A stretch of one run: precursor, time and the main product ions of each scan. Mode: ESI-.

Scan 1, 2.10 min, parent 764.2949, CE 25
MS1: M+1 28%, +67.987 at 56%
174.9562; 100 | 112.9850; 13 | 340.7127; 13 | 166.9068; 13 | 144.8303; 12 | 100.9840; 12

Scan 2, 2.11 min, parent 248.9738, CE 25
248.9740; 100 | 112.9849; 75 | 180.9119; 12 | 180.9235; 7 | 180.9725; 2 | 136.9088; 2

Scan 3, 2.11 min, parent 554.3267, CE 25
269.2496; 100 | 357.2811; 72 | 494.3296; 67 | 554.3284; 23 | 196.0379; 12 | 304.9162; 8 | 288.9362; 8 | 409.6926; 6 | 224.0701; 6 | 299.3639; 6 | 130.9647; 5 | 345.1028; 5

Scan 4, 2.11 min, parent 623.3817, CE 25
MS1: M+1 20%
213.9957; 100 | 301.9083; 67 | 214.0162; 66 | 108.9317; 53

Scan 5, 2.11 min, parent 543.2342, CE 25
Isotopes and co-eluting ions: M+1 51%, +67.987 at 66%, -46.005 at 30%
407.2583; 100 | 475.2399; 20 | 217.9941; 11 | 174.9565; 10 | 379.7523; 9

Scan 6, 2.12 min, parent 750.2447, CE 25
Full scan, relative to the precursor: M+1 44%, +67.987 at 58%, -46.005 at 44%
478.2968; 100 | 112.9850; 80 | 281.2492; 51 | 546.2820; 48 | 214.0186; 44 | 214.0388; 42 | 301.9045; 34 | 498.8744; 29 | 429.7977; 23 | 87.8682; 20

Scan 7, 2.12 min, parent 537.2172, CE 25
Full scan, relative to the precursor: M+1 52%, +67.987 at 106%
491.2130; 100 | 194.9381; 29 | 282.2540; 22 | 112.9851; 15 | 164.9268; 14 | 114.9203; 11 | 250.9660; 11 | 405.1769; 10 | 479.3029; 10 | 150.9859; 10 | 396.0143; 10 | 428.8888; 9 | 391.0273; 9 | 295.9995; 9 | 255.0214; 9 | 114.9098; 9 | 308.7114; 9

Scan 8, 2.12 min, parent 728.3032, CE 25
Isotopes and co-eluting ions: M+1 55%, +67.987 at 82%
112.9849; 100 | 304.9166; 23 | 85.0126; 11 | 174.9566; 10 | 88.1037; 9

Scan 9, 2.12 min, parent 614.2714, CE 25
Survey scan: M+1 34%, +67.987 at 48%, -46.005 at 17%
478.2947; 100 | 281.2491; 61 | 546.2814; 35 | 196.0382; 11 | 152.9958; 8 | 112.9854; 7 | 586.7263; 6 | 500.2601; 5 | 152.8853; 5 | 93.9311; 5

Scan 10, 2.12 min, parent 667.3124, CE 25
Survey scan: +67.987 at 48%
599.3228; 100 | 216.1855; 25 | 152.9951; 18 | 429.2704; 18 | 174.9553; 17 | 389.1882; 17 | 178.1109; 17 | 283.2638; 17 | 112.9852; 16 | 324.3923; 16 | 176.0645; 15

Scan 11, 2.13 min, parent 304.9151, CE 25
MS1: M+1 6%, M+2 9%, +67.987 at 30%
174.9560; 100 | 146.9608; 18 | 304.9153; 3

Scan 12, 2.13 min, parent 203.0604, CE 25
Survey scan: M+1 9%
161.0129; 100 | 203.0603; 24 | 118.9655; 11 | 114.9379; 10 | 156.9986; 5 | 158.9972; 3 | 184.8756; 3 | 175.0638; 3 | 201.0437; 2

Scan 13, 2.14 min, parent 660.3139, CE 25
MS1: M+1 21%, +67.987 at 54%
112.9849; 100 | 215.8396; 15 | 174.9554; 10 | 215.8172; 7 | 89.0513; 5

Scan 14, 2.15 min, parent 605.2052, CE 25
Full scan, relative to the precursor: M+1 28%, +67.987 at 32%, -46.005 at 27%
491.2122; 100 | 255.2332; 20 | 217.1079; 17 | 400.8478; 14 | 152.9402; 12 | 412.4460; 12 | 174.9550; 12 | 241.2096; 12 | 79.0404; 12 | 187.2042; 11

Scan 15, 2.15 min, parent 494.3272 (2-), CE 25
269.2498; 100 | 494.3283; 60 | 301.9546; 7 | 838.7035; 7 | 898.5139; 7 | 367.1915; 6 | 309.8951; 6 | 107.8185; 6 | 224.0695; 6 | 516.5493; 6 | 103.0589; 6 | 128.3237; 6 | 87.4787; 6 | 335.0639; 6 | 154.3754; 5 | 285.2036; 5

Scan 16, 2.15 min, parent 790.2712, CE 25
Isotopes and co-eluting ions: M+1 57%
174.9554; 100 | 242.9438; 43 | 213.9024; 32 | 112.9850; 16 | 228.2057; 15 | 223.0614; 14

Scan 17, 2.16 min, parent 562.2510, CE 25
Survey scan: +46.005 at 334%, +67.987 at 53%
562.2475; 100 | 196.0386; 44 | 298.0035; 18 | 78.9581; 16 | 424.9611; 14 | 174.9563; 14 | 279.9926; 13 | 214.0030; 12

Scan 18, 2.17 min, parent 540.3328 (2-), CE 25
480.3106; 100 | 255.2340; 87 | 268.8869; 21 | 217.2486; 19 | 168.0422; 18 | 490.3302; 17 | 115.9034; 13 | 92.9160; 13 | 232.9211; 12

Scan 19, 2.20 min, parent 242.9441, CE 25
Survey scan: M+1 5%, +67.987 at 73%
174.9559; 100 | 146.9607; 26

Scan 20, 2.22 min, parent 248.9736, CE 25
112.9849; 100 | 248.9740; 94 | 180.9122; 20 | 180.9235; 8 | 180.9731; 2

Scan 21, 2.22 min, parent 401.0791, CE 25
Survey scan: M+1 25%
331.1104; 100 | 112.9852; 83 | 357.0908; 80 | 313.0999; 40 | 248.9075; 25 | 215.8897; 24 | 264.9379; 15 | 180.9720; 15 | 264.8793; 14 | 174.9572; 14 | 344.0802; 14 | 247.1101; 14 | 286.2241; 13

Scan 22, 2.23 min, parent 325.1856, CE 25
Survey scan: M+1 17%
325.1849; 100 | 189.0082; 15 | 174.9557; 7 | 146.9606; 5 | 214.0862; 4 | 126.9044; 4 | 214.1061; 4 | 144.9428; 3

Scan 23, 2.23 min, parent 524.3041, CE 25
464.3165; 100 | 152.9956; 27 | 437.2682; 17 | 174.9555; 9 | 224.0701; 8 | 304.9144; 5 | 524.3014; 5 | 78.9582; 4 | 239.2386; 3 | 168.0430; 2

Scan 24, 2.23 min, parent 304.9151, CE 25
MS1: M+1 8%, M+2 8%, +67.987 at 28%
174.9559; 100 | 146.9607; 15 | 304.9151; 4

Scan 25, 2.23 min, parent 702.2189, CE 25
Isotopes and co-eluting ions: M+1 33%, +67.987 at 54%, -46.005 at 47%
520.2385; 100 | 588.2246; 40 | 174.9551; 24 | 112.9851; 17 | 190.0033; 15 | 656.4291; 15 | 375.2334; 13 | 214.2007; 10 | 214.2208; 8 | 566.2438; 8 | 304.9158; 7 | 634.2167; 7 | 576.0136; 7 | 223.9632; 6 | 152.9810; 6 | 301.0061; 6 | 200.9061; 6 | 686.3394; 6 | 114.9613; 5

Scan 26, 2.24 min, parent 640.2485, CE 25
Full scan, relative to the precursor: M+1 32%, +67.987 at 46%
436.2848; 100 | 504.2627; 19 | 112.9849; 9 | 375.2310; 7 | 196.0384; 5 | 594.1848; 3 | 216.0529; 3 | 304.9158; 3 | 116.0250; 2 | 572.2544; 2 | 260.7742; 2 | 80.0026; 2

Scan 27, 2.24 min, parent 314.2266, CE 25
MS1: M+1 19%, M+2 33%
213.6734; 100 | 213.6480; 88 | 301.9453; 80 | 178.9488; 76 | 85.3687; 48 | 268.9812; 41 | 228.6621; 40

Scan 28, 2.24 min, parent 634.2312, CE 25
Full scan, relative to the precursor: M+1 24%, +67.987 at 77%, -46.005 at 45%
520.2374; 100 | 223.9642; 14 | 174.9564; 12 | 588.2290; 11 | 566.2477; 11 | 164.9270; 11 | 112.9851; 9 | 375.2331; 8 | 505.1934; 8 | 279.9922; 6 | 215.9049; 5 | 294.8891; 5 | 190.0046; 5 | 558.3544; 4 | 255.2357; 4 | 165.8042; 3 | 427.4966; 3 | 270.7648; 3 | 439.0254; 3 | 176.9045; 3 | 452.3594; 3 | 137.9120; 3 | 109.9735; 3 | 221.0758; 3

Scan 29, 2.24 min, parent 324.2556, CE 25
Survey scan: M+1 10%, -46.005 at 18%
174.9564; 100 | 214.1743; 91 | 189.0076; 86 | 214.1946; 55 | 186.9921; 48 | 102.9565; 46 | 136.8691; 46 | 109.1009; 45 | 178.9502; 45 | 138.9748; 45

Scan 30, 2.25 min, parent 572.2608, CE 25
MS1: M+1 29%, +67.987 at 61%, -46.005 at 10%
436.2847; 100 | 504.2618; 18 | 196.0375; 6 | 307.2640; 3 | 112.9847; 2 | 301.9117; 2

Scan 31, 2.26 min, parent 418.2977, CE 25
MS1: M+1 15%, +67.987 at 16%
418.3006; 100 | 180.0663; 51 | 174.9557; 11 | 374.3088; 10 | 163.0394; 6 | 214.9487; 6 | 266.0510; 4 | 208.1617; 4 | 251.0613; 4 | 137.1360; 4 | 244.2467; 4

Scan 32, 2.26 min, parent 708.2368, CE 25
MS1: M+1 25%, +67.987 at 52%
436.2853; 100 | 504.2691; 32 | 112.9848; 25 | 213.8962; 15 | 375.2325; 7 | 443.2198; 7 | 174.9563; 5 | 264.3091; 4

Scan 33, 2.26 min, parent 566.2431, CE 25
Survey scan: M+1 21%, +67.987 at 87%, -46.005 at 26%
520.2377; 100 | 281.2496; 35 | 164.9269; 34 | 223.9645; 33 | 506.3274; 26 | 566.2428; 13 | 279.9893; 10 | 436.2867; 7 | 214.2698; 6 | 224.0690; 3 | 294.8888; 3 | 174.9568; 3 | 117.0587; 2 | 449.7250; 2

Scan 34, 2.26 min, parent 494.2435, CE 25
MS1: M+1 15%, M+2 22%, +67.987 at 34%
436.2849; 100 | 269.2492; 36 | 494.2438; 23 | 196.0380; 11 | 140.0116; 3 | 375.2295; 3 | 217.9327; 3 | 289.9394; 3 | 174.9560; 3 | 477.7921; 3 | 119.0054; 3 | 208.9269; 2 | 477.9983; 2

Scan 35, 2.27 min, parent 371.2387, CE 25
337.2516; 100 | 166.9242; 78 | 293.2608; 69 | 213.8058; 51 | 301.9503; 29 | 174.9564; 27 | 166.9397; 18 | 235.9265; 14

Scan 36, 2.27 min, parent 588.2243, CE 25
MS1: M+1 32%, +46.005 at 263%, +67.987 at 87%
520.2380; 100 | 223.9650; 23 | 164.9269; 23 | 436.2844; 16 | 190.0031; 14 | 375.2339; 8 | 279.9911; 7 | 588.2255; 5 | 112.9853; 4 | 285.9357; 3 | 242.8349; 3 | 163.0193; 3 | 121.9530; 3 | 381.7430; 3

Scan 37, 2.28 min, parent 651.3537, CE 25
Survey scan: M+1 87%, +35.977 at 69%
651.3528; 100 | 335.2971; 35 | 174.9556; 31 | 152.9959; 25 | 506.1935; 18 | 241.0137; 17 | 537.2277; 15 | 516.6041; 15 | 242.9444; 13 | 78.9591; 13 | 301.9037; 11 | 96.1123; 11 | 418.1953; 10

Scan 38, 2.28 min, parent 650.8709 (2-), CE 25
242.9443; 100 | 174.9553; 56 | 310.9301; 44 | 378.8572; 28 | 446.8473; 27 | 335.2958; 26 | 152.9959; 24 | 378.9174; 24 | 461.1677; 23 | 190.5986; 22 | 407.7197; 22 | 168.5658; 22 | 918.3001; 22 | 97.0564; 22 | 521.2454; 21 | 583.9009; 21 | 121.7168; 19 | 101.2217; 19 | 131.6035; 19 | 127.7587; 18

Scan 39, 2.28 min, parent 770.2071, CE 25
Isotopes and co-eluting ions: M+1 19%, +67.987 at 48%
520.2381; 100 | 588.2228; 70 | 174.9558; 46 | 112.9847; 22 | 190.0028; 19 | 634.2283; 16 | 656.2109; 15 | 337.2749; 14 | 418.6518; 13 | 593.2048; 12 | 120.0360; 11

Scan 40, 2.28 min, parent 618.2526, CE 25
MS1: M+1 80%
112.9850; 100 | 278.9151; 82 | 504.2602; 67 | 414.8862; 49 | 115.9201; 39 | 346.9055; 37 | 77.0271; 33 | 367.1561; 31 | 241.2059; 28 | 135.9037; 27 | 123.9564; 25

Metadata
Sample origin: Homo sapiens
MS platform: ABI Sciex 6600 TripleTOF
Preparation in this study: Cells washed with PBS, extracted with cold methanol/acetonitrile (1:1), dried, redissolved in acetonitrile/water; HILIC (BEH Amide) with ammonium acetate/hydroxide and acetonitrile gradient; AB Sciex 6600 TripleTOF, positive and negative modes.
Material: Cultured cells
Genotype: circLARP2 knockout
Strain: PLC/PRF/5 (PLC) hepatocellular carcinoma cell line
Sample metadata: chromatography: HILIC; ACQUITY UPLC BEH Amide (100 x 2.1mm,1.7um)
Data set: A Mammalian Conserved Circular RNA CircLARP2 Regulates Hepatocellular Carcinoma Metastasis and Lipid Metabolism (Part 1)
